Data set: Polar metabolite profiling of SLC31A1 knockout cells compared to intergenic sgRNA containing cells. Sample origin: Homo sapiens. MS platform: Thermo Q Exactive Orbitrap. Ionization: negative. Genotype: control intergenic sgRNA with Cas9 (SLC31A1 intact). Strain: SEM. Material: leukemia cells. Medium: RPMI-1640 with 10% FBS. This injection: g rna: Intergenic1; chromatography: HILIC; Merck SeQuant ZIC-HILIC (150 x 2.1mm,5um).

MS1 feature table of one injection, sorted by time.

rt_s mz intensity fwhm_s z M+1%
548 366.073 5.5e5 15 - -
548 395.063 4.6e5 13 - -
548 171.041 4.2e5 12 - -
548 195.030 3.5e5 12 - -
548 268.017 2.8e5 18 - -
548 135.971 2.3e5 37 - -
548 158.046 2.1e5 7 - -
548 198.062 1.8e5 8 - -
548 81.046 1.7e5 18 - -
549 221.030 1.3e6 14 - -
549 253.056 6.0e5 32 - -
549 192.051 4.7e5 15 - -
549 127.040 4.0e5 41 - -
549 334.059 3.4e5 22 - -
549 110.025 2.8e5 35 - -
549 339.036 2.6e5 17 - -
549 313.023 2.4e5 17 - -
549 176.057 2.3e5 24 - -
549 587.110 2.2e5 18 - -
550 381.084 1.5e6 10 1 13
550 135.025 5.7e5 8 - -
550 237.004 4.1e5 10 - -
550 296.041 3.4e5 13 - -
550 363.038 1.9e5 16 - -
551 135.035 7.0e5 21 - -
551 166.054 5.8e5 67 - -
551 168.043 4.6e5 9 - -
551 206.067 4.6e5 17 - -
551 351.073 3.5e5 9 - -
551 375.074 2.7e5 33 - -
551 250.057 2.4e5 14 - -
551 135.056 2.1e5 51 - -
553 71.014 7.0e5 44 - -
553 346.056 4.6e5 10 - -
553 197.994 4.2e5 38 - -
553 293.069 3.5e5 18 - -
553 135.037 2.5e5 13 - -
553 251.077 2.2e5 14 - -
553 224.056 2.1e5 30 - -
553 148.025 2.0e5 8 - -
553 151.040 1.9e5 64 - -
554 278.056 1.9e6 17 - -
554 291.036 1.7e6 15 1 12
554 168.030 1.1e6 17 - -
554 283.046 3.1e5 48 - -
554 406.099 2.3e5 26 - -
554 299.880 1.7e5 20 - -
554 109.029 1.7e5 43 - -
555 449.074 5.4e5 14 - -
555 389.053 3.2e5 17 - -
555 341.018 2.6e5 20 - -
556 118.051 1.5e6 10 - -
556 173.046 8.2e5 11 - -
556 143.035 6.4e5 14 - -
556 121.029 4.7e5 202 - -
556 493.100 3.4e5 18 - -
556 123.902 3.3e5 40 - -
556 98.025 2.2e5 29 - -
557 306.052 9.3e5 28 - -
557 540.053 8.0e5 13 1 20
557 363.093 6.4e5 15 - -
557 197.977 4.3e5 13 - -
557 383.083 2.8e5 10 - -
557 376.089 2.3e5 31 - -
558 662.104 1.6e6 10 1 24
558 264.072 1.6e6 17 1 11
558 259.046 1.1e6 20 1 14
558 325.058 4.4e5 33 - -
558 523.111 3.7e5 32 - -
558 173.057 1.9e5 10 - -
560 127.051 1.5e6 9 - -
560 375.057 9.8e5 15 - -
560 300.073 6.4e5 11 - -
560 391.080 4.7e5 8 - -
560 236.020 4.3e5 14 - -
560 361.069 3.1e5 7 - -
561 437.074 2.0e6 17 1 13
561 171.030 1.3e6 18 - -
561 95.980 6.9e5 132 - -
561 165.020 6.7e5 63 - -
561 295.056 6.3e5 40 - -
561 283.067 6.1e5 11 - -
561 111.020 3.6e5 10 - -
561 252.015 2.2e5 24 - -
561 390.073 1.8e5 9 - -
561 247.093 1.8e5 9 - -
562 303.036 9.9e5 21 - -
562 458.040 9.6e5 44 1 30
562 85.029 7.6e5 76 - -
562 436.078 7.2e5 16 - -
562 391.069 6.0e5 16 - -
562 218.067 5.7e5 18 - -
562 241.035 3.4e5 48 - -
562 595.097 3.0e5 10 - -
562 361.059 2.5e5 15 - -
562 301.020 2.1e5 47 - -
562 354.105 2.1e5 23 - -
562 364.043 1.9e5 5 - -
563 76.970 1.4e6 130 - -
563 465.069 8.2e5 15 - -
